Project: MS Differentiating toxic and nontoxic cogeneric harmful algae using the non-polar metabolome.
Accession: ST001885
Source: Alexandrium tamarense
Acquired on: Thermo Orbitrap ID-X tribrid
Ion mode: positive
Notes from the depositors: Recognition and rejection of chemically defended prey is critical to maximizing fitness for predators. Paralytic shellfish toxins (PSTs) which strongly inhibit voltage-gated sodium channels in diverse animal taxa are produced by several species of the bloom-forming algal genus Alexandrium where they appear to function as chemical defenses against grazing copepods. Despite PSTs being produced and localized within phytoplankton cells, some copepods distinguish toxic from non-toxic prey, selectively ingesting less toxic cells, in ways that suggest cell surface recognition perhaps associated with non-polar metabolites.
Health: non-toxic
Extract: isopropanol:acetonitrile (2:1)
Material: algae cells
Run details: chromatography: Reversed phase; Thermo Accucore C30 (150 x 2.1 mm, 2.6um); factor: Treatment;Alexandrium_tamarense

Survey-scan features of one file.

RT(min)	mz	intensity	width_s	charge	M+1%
3.64	1477.080	4.4e5	2	-	-
3.64	758.614	4.0e5	3	-	-
3.65	576.466	2.2e6	4	1	35
3.65	774.549	2.0e6	4	1	58
3.65	618.513	1.5e6	4	-	-
3.65	1495.085	1.5e6	3	1	119
3.65	553.390	1.2e6	3	-	-
3.65	939.512	1.1e6	4	-	-
3.65	632.528	9.1e5	3	-	-
3.65	604.461	5.5e5	2	-	-
3.66	698.499	1.4e6	4	1	49
3.66	851.599	1.2e6	5	1	52
3.66	889.576	9.1e5	6	-	-
3.66	726.530	8.6e5	4	-	-
3.66	624.462	5.1e5	3	1	44
3.66	823.567	3.5e5	4	-	-
3.67	795.573	1.1e6	4	-	-
3.67	423.431	5.7e5	10	-	-
3.67	936.586	4.5e5	3	1	82
3.67	782.593	4.1e5	3	-	-
3.67	957.522	3.4e5	3	-	-
3.68	786.624	3.2e6	4	1	59
3.68	680.525	2.2e6	4	1	38
3.68	657.449	2.2e6	4	1	52
3.68	768.577	6.9e5	4	1	60
3.68	892.593	5.4e5	3	1	56
3.68	669.449	5.2e5	4	1	46
3.68	1232.736	4.1e5	4	-	-
3.68	635.467	3.2e5	4	1	42
3.69	849.583	1.2e6	4	1	54
3.69	1315.909	4.5e5	3	1	90
3.69	740.604	4.5e5	4	1	74
3.69	686.572	3.6e5	3	1	56
3.70	664.494	2.3e6	4	1	46
3.70	692.567	9.0e5	4	1	56
3.70	836.555	5.1e5	3	1	51
3.70	492.405	4.9e5	7	-	-
3.70	940.687	4.7e5	6	1	60
3.70	411.431	4.3e5	4	-	-
3.70	692.525	3.8e5	4	1	55
3.70	641.456	3.8e5	4	-	-
3.71	659.467	1.1e6	3	1	50
3.71	405.213	1.0e6	9	1	30
3.71	697.423	1.0e6	4	1	40
3.71	865.638	6.5e5	3	1	53
3.71	640.588	5.2e5	3	1	33
3.71	1002.578	3.6e5	3	1	74
3.72	858.645	1.9e6	9	1	57
3.72	865.615	4.2e5	4	1	74
3.72	825.583	3.4e5	4	1	51
3.73	703.505	1.7e6	5	1	42
3.73	1339.909	1.4e6	4	1	105
3.73	478.389	7.6e5	8	-	-
3.73	746.572	3.7e5	3	1	38
3.73	760.588	3.3e5	4	1	55
3.73	798.588	2.7e6	7	1	58
3.73	1149.654	1.8e6	4	1	67
3.73	924.692	1.5e6	7	1	57
3.73	436.342	9.9e5	8	-	-
3.73	688.491	3.3e5	6	1	60
3.74	766.547	1.5e6	4	1	42
3.74	821.588	9.3e5	5	-	-
3.74	812.544	5.7e5	5	1	56
3.75	771.502	9.8e5	4	1	46
3.75	717.526	6.6e5	4	1	31
3.75	679.491	4.4e5	8	1	49
3.76	797.518	2.2e6	3	1	45
3.76	624.462	4.8e5	3	-	-
3.76	820.593	3.6e5	3	-	-
3.77	838.619	3.1e6	4	1	56
3.77	656.525	2.2e6	3	1	51
3.77	371.316	7.3e5	11	-	-
3.77	866.651	5.6e5	4	1	61
3.77	1044.668	4.2e5	6	1	66
3.77	1291.909	3.4e5	2	-	-
3.78	937.586	9.7e5	2	1	44
3.78	1243.909	8.6e5	2	-	-
3.78	922.677	7.9e5	4	1	52
3.78	843.654	4.1e5	3	-	-
3.78	903.592	3.9e5	2	-	-
3.78	636.520	3.8e5	2	1	62
3.79	1075.638	1.2e6	2	1	51
3.79	611.467	9.6e5	3	1	41
3.79	834.564	9.2e5	2	1	44
3.79	907.558	8.1e5	4	1	47
3.79	606.530	3.9e5	2	-	-
3.80	576.462	2.4e6	4	1	29
3.80	788.604	1.5e6	3	1	51
3.80	1433.045	7.0e5	2	1	141
3.81	1854.257	6.6e5	3	-	-
3.82	687.534	1.1e6	3	1	60
3.83	1624.188	1.2e6	6	-	-
3.84	1609.185	1.6e6	7	1	95
3.84	200.277	6.7e5	6	-	-
3.84	738.529	6.0e5	4	-	-
3.85	173.448	2.6e6	7	-	-
3.85	807.084	1.9e6	5	-	-
3.85	794.202	1.9e6	5	-	-
3.85	795.191	9.3e5	6	-	-
3.85	1851.277	8.0e5	7	-	-
3.85	200.276	6.8e5	6	-	-
3.86	1501.173	1.1e6	3	-	-
3.86	808.099	1.1e6	6	-	-
3.86	765.547	9.7e5	4	-	-
3.87	693.534	7.3e5	5	-	-
3.88	1622.181	1.9e6	4	1	129
3.89	764.544	2.8e6	4	-	-
3.89	173.449	2.4e6	6	-	-
3.89	1481.069	1.9e6	4	1	106
3.89	840.635	1.1e6	3	-	-
3.89	446.420	9.0e5	3	-	-
3.89	928.636	8.5e5	4	1	70
3.89	575.504	5.9e5	4	-	-
3.90	824.592	1.1e6	4	-	-
3.90	939.512	8.4e5	3	-	-
3.91	728.567	1.4e6	3	-	-
3.91	661.483	1.3e6	4	1	56
3.91	429.394	7.4e5	2	-	-
3.91	1555.086	6.6e5	2	-	-
3.91	643.472	6.1e5	2	-	-
3.92	745.502	2.4e6	4	1	41
3.92	767.484	1.3e6	3	1	61
3.92	768.578	1.1e6	4	1	49
3.92	782.593	9.0e5	3	-	-
3.92	726.531	8.6e5	4	1	74
3.92	718.547	6.9e5	2	-	-
3.92	831.571	4.9e5	3	-	-
3.93	683.465	3.2e6	4	1	44
3.93	768.562	1.9e6	4	1	61
3.93	690.509	1.6e6	4	1	46
3.93	1508.025	6.2e5	2	-	-
3.93	1344.943	5.8e5	2	-	-
3.93	938.708	3.7e5	4	1	59
3.94	858.645	1.2e6	6	1	56
3.94	790.560	7.9e5	4	1	54
3.94	618.476	7.7e5	4	1	38
3.94	588.499	6.8e5	4	-	-
3.94	1626.127	3.8e5	2	1	90
3.95	1579.067	1.1e6	3	1	100
3.95	705.520	6.4e5	4	1	46
3.95	1584.022	4.3e5	3	1	62
3.95	726.588	1.2e6	4	1	46
3.95	772.573	1.1e6	5	1	36
3.95	924.692	9.9e5	5	1	66
3.96	862.604	1.9e6	4	1	60
3.96	1651.111	1.9e6	3	1	109
3.96	987.601	1.3e6	4	1	54
3.96	1656.067	5.6e5	4	1	131
3.96	904.651	4.4e5	4	1	58
3.96	922.677	4.1e5	3	1	51
3.97	802.583	8.6e5	3	1	60
3.97	471.404	8.1e5	3	1	35
3.97	488.431	7.6e5	4	1	29
3.97	816.635	5.5e5	4	1	69
3.97	918.667	3.8e5	5	1	54
3.97	1085.922	3.6e5	2	1	56
3.98	516.462	1.0e6	3	1	36
3.98	861.510	6.1e5	5	1	51
3.98	872.604	5.6e5	7	-	-
3.98	644.492	4.4e5	4	1	43
3.98	919.558	3.9e5	9	1	87
3.98	734.557	3.7e5	4	-	-
3.99	774.549	5.0e5	4	1	57
3.99	1241.985	4.8e5	3	1	79
3.99	895.844	4.3e5	4	1	55
4.00	498.536	1.1e6	4	1	37
4.00	562.504	7.9e5	4	1	39
4.00	794.578	7.5e5	4	1	40
4.00	561.451	5.5e5	2	-	-
4.00	682.541	5.2e5	8	1	52
4.00	540.583	4.2e5	3	1	50
4.01	470.504	3.1e6	5	1	29
4.01	860.588	1.8e6	4	1	67
4.01	469.484	1.7e6	5	1	32
4.01	815.724	1.4e6	6	1	54
4.01	941.527	1.4e6	4	1	77
4.01	936.991	1.1e6	3	1	64
4.01	871.868	7.8e5	4	1	73
4.01	522.597	6.3e5	4	1	36
4.01	1365.966	5.7e5	4	1	128
4.01	762.781	3.8e5	4	1	69
4.01	483.500	3.7e5	6	-	-
4.01	1061.922	3.6e5	3	1	71
4.02	786.588	3.0e6	5	1	56
4.02	1007.873	1.6e6	3	1	81
4.02	1640.143	5.7e5	3	1	121
4.02	808.570	4.2e5	5	1	52
4.02	1057.888	4.1e5	3	1	64
4.02	1035.906	3.4e5	3	1	100
4.03	447.428	1.8e6	5	1	30
4.03	985.891	1.1e6	4	1	70
4.03	561.451	9.1e5	3	1	51
4.03	543.441	4.5e5	4	1	50
4.03	173.449	4.5e5	6	-	-
4.04	633.449	1.3e6	5	1	48
4.04	659.465	8.9e5	6	1	44
4.04	606.509	7.1e5	5	1	35
4.04	1193.893	3.7e5	3	1	64
4.04	827.651	3.6e5	4	1	43
4.05	749.518	3.0e6	4	1	49
